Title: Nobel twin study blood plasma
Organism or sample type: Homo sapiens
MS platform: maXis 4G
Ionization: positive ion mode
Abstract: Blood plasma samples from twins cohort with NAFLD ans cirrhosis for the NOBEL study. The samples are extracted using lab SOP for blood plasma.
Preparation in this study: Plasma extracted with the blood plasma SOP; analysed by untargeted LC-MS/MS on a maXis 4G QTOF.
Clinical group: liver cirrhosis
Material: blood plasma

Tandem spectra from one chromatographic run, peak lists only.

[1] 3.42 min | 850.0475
m/z 111.9696 | rel_int 43
m/z 125.9812 | rel_int 61
m/z 152.9919 | rel_int 45
m/z 153.9823 | rel_int 31
m/z 201.1635 | rel_int 43
m/z 221.9506 | rel_int 48
m/z 244.8999 | rel_int 31
m/z 245.9383 | rel_int 34
m/z 254.9740 | rel_int 36
m/z 256.2191 | rel_int 41
m/z 258.9563 | rel_int 33
m/z 267.0187 | rel_int 33
m/z 287.0587 | rel_int 39
m/z 319.9351 | rel_int 89
m/z 337.0887 | rel_int 31
m/z 425.1192 | rel_int 38
m/z 429.1447 | rel_int 35
m/z 539.1478 | rel_int 33
m/z 544.9742 | rel_int 44
m/z 546.2753 | rel_int 32
m/z 607.1515 | rel_int 33
m/z 610.0457 | rel_int 34
m/z 625.7455 | rel_int 33
m/z 655.9647 | rel_int 70
m/z 675.9955 | rel_int 56
m/z 677.0086 | rel_int 40
m/z 678.8407 | rel_int 40
m/z 682.6288 | rel_int 33
m/z 725.9536 | rel_int 33
m/z 807.8798 | rel_int 51
m/z 807.9994 | rel_int 1000
m/z 808.3912 | rel_int 37
m/z 808.8697 | rel_int 34
m/z 809.0005 | rel_int 205
m/z 810.0018 | rel_int 66
m/z 850.0478 | rel_int 193

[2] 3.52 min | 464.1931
m/z 97.0638 | rel_int 185
m/z 126.0228 | rel_int 112
m/z 137.0295 | rel_int 150
m/z 137.0590 | rel_int 322
m/z 142.0640 | rel_int 112
m/z 152.1018 | rel_int 136
m/z 153.1129 | rel_int 119
m/z 160.0559 | rel_int 213
m/z 192.0360 | rel_int 140
m/z 195.1265 | rel_int 112
m/z 201.0524 | rel_int 164
m/z 202.0884 | rel_int 140
m/z 203.0680 | rel_int 804
m/z 204.0710 | rel_int 276
m/z 205.0709 | rel_int 234
m/z 227.0620 | rel_int 119
m/z 231.2068 | rel_int 140
m/z 238.0971 | rel_int 178
m/z 241.0743 | rel_int 154
m/z 242.9845 | rel_int 164
m/z 265.0548 | rel_int 112
m/z 270.2202 | rel_int 189
m/z 288.1577 | rel_int 1000
m/z 289.1564 | rel_int 143
m/z 314.0546 | rel_int 122
m/z 338.9279 | rel_int 129
m/z 343.9470 | rel_int 122
m/z 355.2258 | rel_int 122
m/z 359.2293 | rel_int 147
m/z 363.8909 | rel_int 175
m/z 376.0143 | rel_int 122
m/z 390.2313 | rel_int 122
m/z 422.9534 | rel_int 126
m/z 442.0403 | rel_int 119
m/z 445.0243 | rel_int 248
m/z 464.1959 | rel_int 748

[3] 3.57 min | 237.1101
m/z 121.1008 | rel_int 574
m/z 161.1221 | rel_int 958
m/z 163.0753 | rel_int 617
m/z 171.0097 | rel_int 1000
m/z 173.0495 | rel_int 787
m/z 176.1176 | rel_int 553
m/z 177.9487 | rel_int 574
m/z 179.1042 | rel_int 808
m/z 194.9008 | rel_int 447
m/z 209.0798 | rel_int 787
m/z 213.9227 | rel_int 426
m/z 215.0880 | rel_int 340
m/z 220.0289 | rel_int 553
m/z 221.1532 | rel_int 660
m/z 235.1526 | rel_int 298

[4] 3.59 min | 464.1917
m/z 86.0932 | rel_int 54
m/z 89.9615 | rel_int 54
m/z 137.0585 | rel_int 192
m/z 140.9980 | rel_int 72
m/z 144.0481 | rel_int 48
m/z 160.0307 | rel_int 53
m/z 160.0482 | rel_int 48
m/z 169.1259 | rel_int 59
m/z 188.0423 | rel_int 66
m/z 191.0601 | rel_int 65
m/z 200.0306 | rel_int 53
m/z 203.0686 | rel_int 548
m/z 204.0734 | rel_int 194
m/z 236.0363 | rel_int 122
m/z 238.9068 | rel_int 53
m/z 247.2364 | rel_int 57
m/z 249.9864 | rel_int 48
m/z 251.1096 | rel_int 48
m/z 262.9007 | rel_int 82
m/z 264.9894 | rel_int 48
m/z 266.8494 | rel_int 63
m/z 269.1526 | rel_int 63
m/z 288.1595 | rel_int 1000
m/z 288.2207 | rel_int 51
m/z 289.1610 | rel_int 235
m/z 290.1740 | rel_int 472
m/z 302.9202 | rel_int 72
m/z 314.1957 | rel_int 75
m/z 323.0927 | rel_int 56
m/z 327.9984 | rel_int 57
m/z 344.1238 | rel_int 66
m/z 417.7142 | rel_int 62
m/z 423.0699 | rel_int 59
m/z 443.1804 | rel_int 70
m/z 444.1726 | rel_int 65
m/z 464.1945 | rel_int 693

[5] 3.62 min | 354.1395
m/z 86.0956 | rel_int 39
m/z 133.0282 | rel_int 41
m/z 133.1028 | rel_int 29
m/z 143.0486 | rel_int 28
m/z 153.0677 | rel_int 66
m/z 154.8860 | rel_int 38
m/z 155.0834 | rel_int 61
m/z 156.9746 | rel_int 34
m/z 162.0690 | rel_int 30
m/z 163.0553 | rel_int 35
m/z 164.0580 | rel_int 56
m/z 167.0811 | rel_int 37
m/z 182.0685 | rel_int 35
m/z 201.1280 | rel_int 48
m/z 207.9033 | rel_int 42
m/z 209.1228 | rel_int 41
m/z 211.0741 | rel_int 1000
m/z 212.0813 | rel_int 79
m/z 228.1779 | rel_int 28
m/z 249.1252 | rel_int 42
m/z 253.1883 | rel_int 35
m/z 255.2216 | rel_int 37
m/z 274.1478 | rel_int 46
m/z 279.8090 | rel_int 45
m/z 291.0949 | rel_int 42
m/z 292.1295 | rel_int 64
m/z 297.0068 | rel_int 50
m/z 313.0607 | rel_int 35
m/z 315.1472 | rel_int 30
m/z 321.1679 | rel_int 577
m/z 322.1750 | rel_int 155
m/z 325.0059 | rel_int 45
m/z 328.9057 | rel_int 42
m/z 331.2174 | rel_int 36
m/z 343.6925 | rel_int 35
m/z 352.0788 | rel_int 33

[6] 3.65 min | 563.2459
m/z 98.0950 | rel_int 182
m/z 120.0805 | rel_int 125
m/z 199.0231 | rel_int 365
m/z 202.9778 | rel_int 167
m/z 229.9208 | rel_int 171
m/z 239.0164 | rel_int 125
m/z 252.0270 | rel_int 137
m/z 253.1983 | rel_int 156
m/z 289.1849 | rel_int 152
m/z 312.0734 | rel_int 125
m/z 321.0220 | rel_int 129
m/z 336.9962 | rel_int 141
m/z 343.0818 | rel_int 129
m/z 344.0857 | rel_int 125
m/z 344.1115 | rel_int 175
m/z 347.0815 | rel_int 129
m/z 352.1490 | rel_int 125
m/z 360.1135 | rel_int 133
m/z 362.0999 | rel_int 125
m/z 387.2168 | rel_int 316
m/z 395.1469 | rel_int 125
m/z 422.1960 | rel_int 129
m/z 432.1478 | rel_int 156
m/z 442.1125 | rel_int 179
m/z 446.1457 | rel_int 259
m/z 464.1860 | rel_int 213
m/z 487.5098 | rel_int 145
m/z 492.0993 | rel_int 175
m/z 502.1462 | rel_int 259
m/z 503.0329 | rel_int 141
m/z 508.1533 | rel_int 129
m/z 511.3079 | rel_int 160
m/z 512.6016 | rel_int 152
m/z 533.6815 | rel_int 198
m/z 538.1403 | rel_int 182
m/z 563.2442 | rel_int 1000

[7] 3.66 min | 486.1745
m/z 141.0141 | rel_int 17
m/z 159.1168 | rel_int 18
m/z 161.0568 | rel_int 24
m/z 203.0630 | rel_int 24
m/z 231.0513 | rel_int 21
m/z 234.0202 | rel_int 17
m/z 246.1091 | rel_int 24
m/z 270.1166 | rel_int 17
m/z 289.1604 | rel_int 37
m/z 300.0926 | rel_int 19
m/z 307.1816 | rel_int 18
m/z 309.8854 | rel_int 17
m/z 310.0866 | rel_int 16
m/z 310.1415 | rel_int 1000
m/z 311.1482 | rel_int 168
m/z 312.1444 | rel_int 39
m/z 326.0918 | rel_int 24
m/z 327.1465 | rel_int 17
m/z 328.1004 | rel_int 22
m/z 328.1581 | rel_int 86
m/z 329.1518 | rel_int 23
m/z 336.1333 | rel_int 24
m/z 338.1485 | rel_int 16
m/z 344.1169 | rel_int 28
m/z 353.0691 | rel_int 17
m/z 354.9831 | rel_int 19
m/z 362.1328 | rel_int 16
m/z 363.0476 | rel_int 21
m/z 376.1276 | rel_int 22
m/z 389.2094 | rel_int 16
m/z 432.7866 | rel_int 18
m/z 446.1522 | rel_int 19
m/z 470.2674 | rel_int 25
m/z 471.5435 | rel_int 31
m/z 483.2756 | rel_int 16
m/z 486.1704 | rel_int 194

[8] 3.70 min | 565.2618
m/z 105.0708 | rel_int 101
m/z 167.0558 | rel_int 101
m/z 172.9630 | rel_int 77
m/z 199.0240 | rel_int 188
m/z 201.0513 | rel_int 75
m/z 205.1124 | rel_int 82
m/z 213.0453 | rel_int 92
m/z 216.9520 | rel_int 94
m/z 235.9730 | rel_int 133
m/z 236.8945 | rel_int 87
m/z 243.9330 | rel_int 104
m/z 253.1970 | rel_int 77
m/z 274.8568 | rel_int 77
m/z 294.9417 | rel_int 97
m/z 327.6944 | rel_int 97
m/z 337.0898 | rel_int 152
m/z 347.9554 | rel_int 82
m/z 359.1003 | rel_int 80
m/z 359.1725 | rel_int 89
m/z 368.9703 | rel_int 97
m/z 379.1021 | rel_int 94
m/z 385.0533 | rel_int 87
m/z 389.1795 | rel_int 80
m/z 389.2251 | rel_int 285
m/z 390.2378 | rel_int 321
m/z 395.4874 | rel_int 94
m/z 432.0519 | rel_int 92
m/z 440.9371 | rel_int 77
m/z 448.9766 | rel_int 80
m/z 451.5405 | rel_int 89
m/z 477.1104 | rel_int 80
m/z 491.4309 | rel_int 99
m/z 510.2097 | rel_int 75
m/z 534.5121 | rel_int 116
m/z 548.2031 | rel_int 80
m/z 565.2640 | rel_int 1000

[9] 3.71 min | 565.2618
m/z 80.9500 | rel_int 99
m/z 120.0821 | rel_int 109
m/z 124.1214 | rel_int 115
m/z 136.9297 | rel_int 103
m/z 144.9082 | rel_int 131
m/z 180.9324 | rel_int 131
m/z 196.1134 | rel_int 112
m/z 204.0402 | rel_int 109
m/z 217.0253 | rel_int 138
m/z 219.0128 | rel_int 131
m/z 233.1388 | rel_int 122
m/z 269.1420 | rel_int 138
m/z 286.8017 | rel_int 112
m/z 314.9723 | rel_int 103
m/z 315.0023 | rel_int 106
m/z 327.1892 | rel_int 103
m/z 342.1794 | rel_int 96
m/z 343.1868 | rel_int 189
m/z 345.2015 | rel_int 112
m/z 357.1248 | rel_int 135
m/z 376.1819 | rel_int 106
m/z 384.0212 | rel_int 99
m/z 389.2238 | rel_int 362
m/z 403.1797 | rel_int 99
m/z 414.9909 | rel_int 151
m/z 418.9352 | rel_int 154
m/z 435.1366 | rel_int 122
m/z 436.9226 | rel_int 128
m/z 437.2237 | rel_int 157
m/z 451.9575 | rel_int 103
m/z 454.9087 | rel_int 109
m/z 464.2858 | rel_int 131
m/z 503.2576 | rel_int 106
m/z 523.8195 | rel_int 125
m/z 551.0033 | rel_int 112
m/z 565.2672 | rel_int 1000

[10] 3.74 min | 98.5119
m/z 78.0003 | rel_int 180
m/z 87.0030 | rel_int 1000
m/z 96.0088 | rel_int 428

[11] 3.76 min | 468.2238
m/z 159.9931 | rel_int 108
m/z 167.0981 | rel_int 237
m/z 168.1387 | rel_int 118
m/z 171.0334 | rel_int 154
m/z 178.9851 | rel_int 143
m/z 180.1078 | rel_int 111
m/z 207.0995 | rel_int 229
m/z 210.1205 | rel_int 186
m/z 221.1005 | rel_int 168
m/z 230.0966 | rel_int 122
m/z 231.0941 | rel_int 133
m/z 236.0291 | rel_int 111
m/z 237.0956 | rel_int 161
m/z 243.1167 | rel_int 125
m/z 244.8723 | rel_int 111
m/z 252.0946 | rel_int 115
m/z 253.1322 | rel_int 179
m/z 256.0768 | rel_int 133
m/z 257.1395 | rel_int 208
m/z 260.1646 | rel_int 190
m/z 281.0976 | rel_int 111
m/z 292.1927 | rel_int 1000
m/z 299.1668 | rel_int 108
m/z 301.1214 | rel_int 140
m/z 305.8841 | rel_int 190
m/z 315.9926 | rel_int 133
m/z 329.0081 | rel_int 122
m/z 330.8785 | rel_int 129
m/z 333.1362 | rel_int 208
m/z 345.1529 | rel_int 272
m/z 369.0863 | rel_int 122
m/z 373.0402 | rel_int 151
m/z 406.6704 | rel_int 140
m/z 407.1957 | rel_int 136
m/z 407.9337 | rel_int 108
m/z 435.1103 | rel_int 118

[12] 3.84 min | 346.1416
m/z 85.0270 | rel_int 56
m/z 104.0349 | rel_int 17
m/z 113.0219 | rel_int 36
m/z 125.1539 | rel_int 15
m/z 126.1167 | rel_int 14
m/z 131.0329 | rel_int 20
m/z 132.0397 | rel_int 24
m/z 133.0293 | rel_int 16
m/z 152.0598 | rel_int 48
m/z 154.0770 | rel_int 27
m/z 159.0287 | rel_int 56
m/z 159.0906 | rel_int 57
m/z 165.0693 | rel_int 58
m/z 166.0768 | rel_int 37
m/z 169.0634 | rel_int 16
m/z 181.0618 | rel_int 23
m/z 183.0842 | rel_int 24
m/z 193.0645 | rel_int 77
m/z 194.0702 | rel_int 62
m/z 195.0806 | rel_int 37
m/z 211.0756 | rel_int 687
m/z 212.0782 | rel_int 112
m/z 217.0409 | rel_int 14
m/z 249.1200 | rel_int 67
m/z 258.1252 | rel_int 122
m/z 261.1124 | rel_int 48
m/z 275.1272 | rel_int 27
m/z 276.1369 | rel_int 185
m/z 277.1368 | rel_int 51
m/z 289.1465 | rel_int 27
m/z 297.1241 | rel_int 14
m/z 305.1758 | rel_int 1000
m/z 306.1812 | rel_int 260
m/z 308.1224 | rel_int 20
m/z 317.1845 | rel_int 25
m/z 333.1326 | rel_int 14
